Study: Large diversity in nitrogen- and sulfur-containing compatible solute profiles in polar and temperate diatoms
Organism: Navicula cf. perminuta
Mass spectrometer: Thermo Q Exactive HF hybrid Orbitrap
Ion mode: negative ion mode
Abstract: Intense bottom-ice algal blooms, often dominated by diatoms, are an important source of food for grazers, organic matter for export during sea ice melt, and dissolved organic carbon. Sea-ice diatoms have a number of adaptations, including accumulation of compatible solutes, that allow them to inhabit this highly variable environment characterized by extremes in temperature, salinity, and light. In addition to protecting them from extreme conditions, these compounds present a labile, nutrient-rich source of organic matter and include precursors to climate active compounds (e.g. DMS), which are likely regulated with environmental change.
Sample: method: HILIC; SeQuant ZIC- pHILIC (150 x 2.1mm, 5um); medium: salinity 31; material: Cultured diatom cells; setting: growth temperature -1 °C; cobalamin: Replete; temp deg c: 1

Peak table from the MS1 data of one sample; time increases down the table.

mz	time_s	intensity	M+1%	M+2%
166.054	1135	1.3e5	-	-
271.075	1136	7.3e4	-	-
61.004	1136	2.6e5	-	-
238.948	1136	1.2e5	-	-
112.039	1136	8.4e4	-	-
198.078	1137	1.5e5	-	-
134.071	1138	1.3e5	-	-
228.070	1138	1.1e5	-	-
61.027	1140	3.3e5	-	-
140.046	1140	1.6e5	-	-
201.078	1140	1.6e5	-	-
135.055	1140	1.5e5	-	-
88.003	1140	1.3e5	-	-
191.057	1140	1.2e5	-	-
205.073	1140	1.2e5	-	-
157.011	1140	1.1e5	-	-
165.077	1140	1.1e5	-	-
82.029	1141	7.2e5	-	-
105.045	1141	4.8e5	-	-
110.035	1141	4.4e5	-	-
138.066	1141	2.6e5	-	-
202.073	1141	1.9e5	-	-
150.030	1141	1.8e5	-	-
138.030	1141	1.8e5	-	-
113.034	1141	1.6e5	-	-
94.029	1141	1.6e5	-	-
173.082	1141	1.4e5	-	-
84.019	1141	1.1e5	-	-
311.068	1141	8.3e4	-	-
152.046	1142	1.9e5	-	-
127.050	1142	1.8e5	-	-
141.000	1143	1.5e5	-	-
188.954	1144	1.0e5	-	-
157.123	1145	2.1e5	-	-
160.051	1145	1.8e5	-	-
108.039	1145	1.0e5	-	-
112.998	1146	1.4e5	-	-
99.008	1146	7.2e4	-	-
60.974	1147	1.5e5	-	-
61.010	1148	1.7e5	-	-
216.089	1148	1.4e5	-	-
76.990	1148	2.6e5	-	-
337.906	1148	1.9e5	-	-
61.010	1148	1.4e5	-	-
123.901	1148	1.0e5	-	-
134.981	1149	9.7e4	-	-
227.433	1150	1.9e5	-	-
122.966	1150	1.1e5	-	-
87.019	1151	1.9e5	-	-
108.056	1151	1.3e5	-	-
249.970	1151	1.2e5	-	-
61.017	1152	4.9e5	-	-
164.046	1152	2.1e5	-	-
72.992	1152	1.4e5	-	-
71.013	1152	1.3e5	-	-
89.023	1152	1.1e5	-	-
60.869	1153	5.8e5	-	-
110.024	1153	1.3e5	-	-
61.017	1154	4.9e5	-	-
228.089	1155	1.2e5	-	-
108.039	1156	1.0e5	-	-
133.051	1157	6.1e5	-	-
60.978	1157	3.6e5	-	-
61.027	1157	3.1e5	-	-
89.013	1157	1.8e5	-	-
193.072	1157	1.3e5	-	-
96.056	1157	1.3e5	-	-
227.429	1159	2.1e5	-	-
143.107	1159	1.5e5	-	-
157.122	1160	1.4e5	-	-
133.984	1160	1.1e5	-	-
157.012	1160	1.1e5	-	-
137.940	1160	8.5e4	-	-
88.003	1161	1.3e5	-	-
60.967	1161	6.1e5	-	-
61.115	1161	5.8e5	-	-
60.869	1161	5.7e5	-	-
201.078	1161	2.0e5	-	-
108.056	1161	1.5e5	-	-
190.974	1161	1.3e5	-	-
112.039	1161	1.1e5	-	-
96.968	1162	1.3e5	-	-
128.034	1163	1.8e5	-	-
72.008	1163	1.5e5	-	-
193.073	1163	1.2e5	-	-
135.944	1165	1.8e5	-	-
114.935	1165	1.3e5	-	-
101.060	1165	1.1e5	-	-
133.059	1167	1.1e5	-	-
104.024	1170	1.2e5	-	-
249.970	1170	1.2e5	-	-
61.027	1173	3.2e5	-	-
259.023	1173	1.1e5	-	-
102.055	1174	1.2e5	-	-
171.067	1176	7.2e5	-	-
133.040	1176	2.8e5	-	-
201.078	1176	1.9e5	-	-
94.029	1176	1.8e5	-	-
115.075	1176	1.2e5	-	-
162.959	1176	9.6e4	-	-
61.005	1177	2.1e5	-	-
92.032	1177	8.3e4	-	-
164.082	1179	1.4e5	-	-
66.009	1180	7.3e5	-	-
81.045	1180	7.1e5	-	-
163.062	1180	7.0e5	-	-
150.066	1180	6.5e5	-	-
107.024	1180	5.6e5	-	-
82.040	1180	5.4e5	-	-
65.997	1180	5.1e5	-	-
175.062	1180	4.6e5	-	-
121.040	1180	4.4e5	-	-
110.035	1180	4.3e5	-	-
108.019	1180	4.2e5	-	-
186.078	1180	3.6e5	-	-
99.019	1180	3.4e5	-	-
137.035	1180	2.8e5	-	-
164.046	1180	2.7e5	-	-
108.056	1180	2.1e5	-	-
135.055	1180	1.9e5	-	-
138.030	1180	1.9e5	-	-
96.056	1180	1.8e5	-	-
127.050	1180	1.8e5	-	-
135.030	1180	1.7e5	-	-
84.008	1180	1.7e5	-	-
191.093	1180	1.3e5	-	-
98.035	1180	1.2e5	-	-
123.901	1180	1.2e5	-	-
121.051	1181	7.2e5	-	-
118.040	1181	5.7e5	-	-
93.008	1181	3.9e5	-	-
147.067	1181	3.7e5	-	-
69.008	1181	3.3e5	-	-
144.056	1181	3.1e5	-	-
146.071	1181	2.9e5	-	-
94.003	1181	2.2e5	-	-
72.992	1181	2.0e5	-	-
185.083	1181	1.9e5	-	-
123.019	1181	1.9e5	-	-
191.057	1181	1.8e5	-	-
151.050	1181	1.6e5	-	-
222.915	1182	1.8e5	-	-
72.008	1182	1.7e5	-	-
134.071	1184	1.7e5	-	-
63.999	1184	1.5e5	-	-
200.094	1184	8.6e4	-	-
184.062	1185	1.4e5	-	-
112.039	1185	1.4e5	-	-
60.869	1186	5.2e5	-	-
213.073	1186	1.8e5	-	-
173.083	1187	1.8e5	-	-
134.981	1187	1.6e5	-	-
190.073	1188	2.0e5	-	-
61.004	1189	2.4e5	-	-
165.019	1189	1.7e5	-	-
337.906	1189	1.2e5	-	-
61.027	1190	2.9e5	-	-
152.046	1190	2.5e5	-	-
140.046	1190	1.7e5	-	-
183.067	1190	1.4e5	-	-
72.992	1190	1.3e5	-	-
117.018	1190	1.3e5	-	-
157.123	1191	1.9e5	-	-
121.028	1192	1.5e5	-	-
166.054	1193	1.3e5	-	-
176.932	1193	1.3e5	-	-
61.017	1194	5.3e5	-	-
172.062	1194	2.7e5	-	-
89.013	1194	1.9e5	-	-
120.019	1194	1.7e5	-	-
141.000	1194	1.4e5	-	-
133.059	1194	1.3e5	-	-
228.089	1194	1.3e5	-	-
135.055	1194	1.2e5	-	-
100.003	1194	1.1e5	-	-
122.967	1195	9.7e4	-	-
88.003	1195	9.3e4	-	-
114.055	1196	2.2e5	-	-
60.957	1196	2.2e5	-	-
72.008	1196	1.8e5	-	-
89.023	1196	1.4e5	-	-
112.998	1196	1.2e5	-	-
156.056	1197	1.2e5	-	-
112.039	1197	1.0e5	-	-
91.021	1198	7.3e4	-	-
162.959	1199	1.1e5	-	-
193.073	1199	1.0e5	-	-
114.019	1200	2.8e5	-	-
67.029	1200	2.0e5	-	-
71.013	1200	1.9e5	-	-
127.050	1200	1.1e5	-	-
61.004	1201	3.4e5	-	-
98.955	1201	9.5e4	-	-
61.036	1202	3.0e5	-	-
227.428	1202	2.1e5	-	-
213.074	1204	2.2e5	-	-
107.037	1205	1.4e5	-	-
179.057	1205	9.4e4	-	-
90.009	1206	6.7e5	-	-
128.034	1206	1.3e5	-	-
165.019	1206	1.2e5	-	-
176.932	1207	1.7e5	-	-
61.010	1208	1.5e5	-	-
84.019	1208	1.0e5	-	-
72.992	1209	1.3e5	-	-
61.115	1210	5.9e5	-	-
60.869	1210	5.4e5	-	-
110.024	1210	1.5e5	-	-
115.039	1210	1.4e5	-	-
133.984	1212	1.5e5	-	-
117.018	1213	1.5e5	-	-
115.075	1213	9.7e4	-	-
61.027	1213	3.2e5	-	-
173.977	1213	9.9e4	-	-
88.003	1213	9.4e4	-	-
136.939	1214	2.0e5	-	-
166.054	1215	1.3e5	-	-
216.089	1216	1.7e5	-	-
84.008	1216	1.4e5	-	-
89.023	1216	8.8e4	-	-
61.004	1217	5.6e5	-	-
61.002	1217	4.9e5	-	-
108.019	1217	4.9e5	-	-
120.019	1217	2.3e5	-	-
69.008	1217	2.2e5	-	-
89.013	1217	2.2e5	-	-
193.073	1217	1.7e5	-	-
174.078	1217	1.4e5	-	-
135.944	1217	1.2e5	-	-
158.046	1217	1.1e5	-	-
210.078	1217	1.1e5	-	-
183.067	1217	1.1e5	-	-
147.030	1217	1.0e5	-	-
112.998	1218	1.2e5	-	-
61.017	1219	5.3e5	-	-
337.906	1219	1.5e5	-	-
171.011	1219	1.4e5	-	-
96.968	1219	1.4e5	-	-
102.055	1219	8.6e4	-	-
128.034	1220	1.7e5	-	-
60.974	1220	1.4e5	-	-
156.056	1220	1.1e5	-	-
206.952	1221	1.6e5	-	-
190.974	1221	1.5e5	-	-
101.060	1221	1.3e5	-	-
249.970	1221	1.1e5	-	-
122.967	1221	1.1e5	-	-
73.028	1221	1.0e5	-	-
61.027	1223	3.1e5	-	-
72.992	1223	1.4e5	-	-
108.056	1223	1.3e5	-	-
108.039	1223	1.1e5	-	-
198.955	1224	8.5e4	-	-
60.869	1225	4.5e5	-	-
76.987	1225	1.7e5	-	-
110.043	1225	1.6e5	-	-
214.080	1226	2.1e5	-	-
283.637	1227	9.0e4	-	-
162.959	1228	9.0e4	-	-
173.082	1231	2.1e5	-	-
205.073	1231	1.9e5	-	-
117.018	1231	1.6e5	-	-
227.431	1232	2.2e5	-	-
222.915	1232	1.8e5	-	-
122.024	1232	8.9e4	-	-
82.029	1232	6.0e5	-	-
131.082	1232	8.4e4	-	-
120.019	1233	1.5e5	-	-
89.023	1233	1.5e5	-	-
174.067	1233	1.3e5	-	-
102.055	1233	1.2e5	-	-
107.037	1233	1.2e5	-	-
91.021	1233	1.0e5	-	-
61.027	1235	2.8e5	-	-
61.007	1235	1.5e5	-	-
60.974	1236	1.5e5	-	-
61.115	1237	5.7e5	-	-
133.984	1237	2.0e5	-	-
123.019	1237	1.6e5	-	-
110.024	1237	1.6e5	-	-
227.427	1239	1.9e5	-	-
115.075	1239	1.7e5	-	-
280.906	1239	1.7e5	-	-
283.265	1239	1.4e5	-	-
94.004	1239	1.2e5	-	-
122.967	1239	8.4e4	-	-
61.036	1240	3.3e5	-	-
61.005	1240	2.7e5	-	-
157.011	1240	1.5e5	-	-
337.906	1240	1.4e5	-	-
200.094	1240	1.2e5	-	-
112.039	1241	1.6e5	-	-
61.115	1242	4.9e5	-	-
61.017	1243	4.9e5	-	-
61.027	1243	3.0e5	-	-
227.430	1244	2.1e5	-	-
201.078	1244	1.9e5	-	-
178.062	1244	1.7e5	-	-
216.089	1244	1.7e5	-	-
179.057	1244	1.6e5	-	-
188.057	1244	1.4e5	-	-
61.001	1245	6.9e5	-	-
150.066	1245	6.2e5	-	-
159.067	1245	5.9e5	-	-
133.051	1245	5.3e5	-	-
90.009	1245	4.2e5	-	-
138.066	1245	3.5e5	-	-
177.078	1245	3.2e5	-	-
187.062	1245	3.1e5	-	-
114.019	1245	2.8e5	-	-
89.013	1245	2.5e5	-	-
150.030	1245	2.3e5	-	-
191.057	1245	1.8e5	-	-
127.050	1245	1.6e5	-	-
256.911	1246	1.3e5	-	-
115.003	1246	9.2e4	-	-
60.978	1247	2.4e5	-	-
143.107	1247	1.5e5	-	-
114.935	1247	1.2e5	-	-
131.082	1248	1.0e5	-	-
96.968	1248	1.5e5	-	-
191.093	1249	1.1e5	-	-
60.957	1251	3.6e5	-	-
94.992	1251	1.7e5	-	-
107.037	1251	1.2e5	-	-
125.035	1252	3.6e5	-	-
140.965	1252	3.4e5	-	-
127.050	1252	2.0e5	-	-
84.019	1252	1.9e5	-	-
100.039	1252	1.4e5	-	-
171.011	1252	1.4e5	-	-
162.959	1252	1.3e5	-	-
134.981	1253	1.6e5	-	-
238.948	1254	2.5e5	-	-
114.935	1254	1.1e5	-	-
61.004	1255	3.1e5	-	-
60.958	1255	1.8e5	-	-
67.029	1257	2.7e5	-	-
135.030	1257	2.1e5	-	-
165.077	1257	1.5e5	-	-
222.915	1257	1.4e5	-	-
104.024	1257	1.3e5	-	-
166.054	1257	1.2e5	-	-
143.107	1257	9.8e4	-	-
165.019	1258	1.5e5	-	-
175.062	1259	5.3e5	-	-
162.066	1259	4.9e5	-	-
99.019	1259	4.5e5	-	-
69.008	1259	4.0e5	-	-
90.009	1259	3.3e5	-	-
76.003	1259	3.1e5	-	-
190.073	1259	2.4e5	-	-
138.030	1259	2.1e5	-	-
216.089	1259	1.9e5	-	-
61.006	1259	1.7e5	-	-
129.030	1259	1.7e5	-	-
177.041	1259	1.5e5	-	-
193.073	1259	1.5e5	-	-
210.078	1259	1.4e5	-	-
202.073	1260	3.0e5	-	-
198.078	1260	2.5e5	-	-
174.067	1260	1.7e5	-	-
201.078	1260	1.6e5	-	-
188.057	1260	1.2e5	-	-
121.028	1261	1.5e5	-	-
100.003	1261	1.3e5	-	-
102.055	1261	9.5e4	-	-
61.027	1262	2.9e5	-	-
60.979	1262	2.5e5	-	-
61.010	1263	1.8e5	-	-
228.070	1263	1.3e5	-	-
115.039	1264	1.4e5	-	-
89.023	1264	1.1e5	-	-
60.974	1265	1.4e5	-	-
115.075	1265	1.2e5	-	-
198.956	1265	1.0e5	-	-
156.942	1265	2.8e5	-	-
133.059	1265	1.5e5	-	-
132.983	1266	4.9e5	-	-
180.957	1266	4.4e5	-	-
148.961	1266	3.7e5	-	-
215.074	1266	2.4e5	-	-
110.024	1267	1.3e5	-	-
265.910	1267	1.2e5	-	-
191.093	1267	9.7e4	-	-
203.093	1267	8.5e4	-	-
122.967	1268	1.0e5	-	-
135.019	1268	9.1e4	-	-
67.029	1269	2.1e5	-	-
72.008	1269	1.8e5	-	-
206.952	1270	1.8e5	-	-
60.869	1271	5.6e5	-	-
176.932	1271	1.4e5	-	-
171.011	1271	1.1e5	-	-
156.056	1272	1.5e5	-	-
102.055	1272	1.2e5	-	-
161.082	1273	9.3e4	-	-
213.087	1273	7.4e4	-	-
101.035	1274	8.5e4	-	-
84.008	1278	1.8e5	-	-
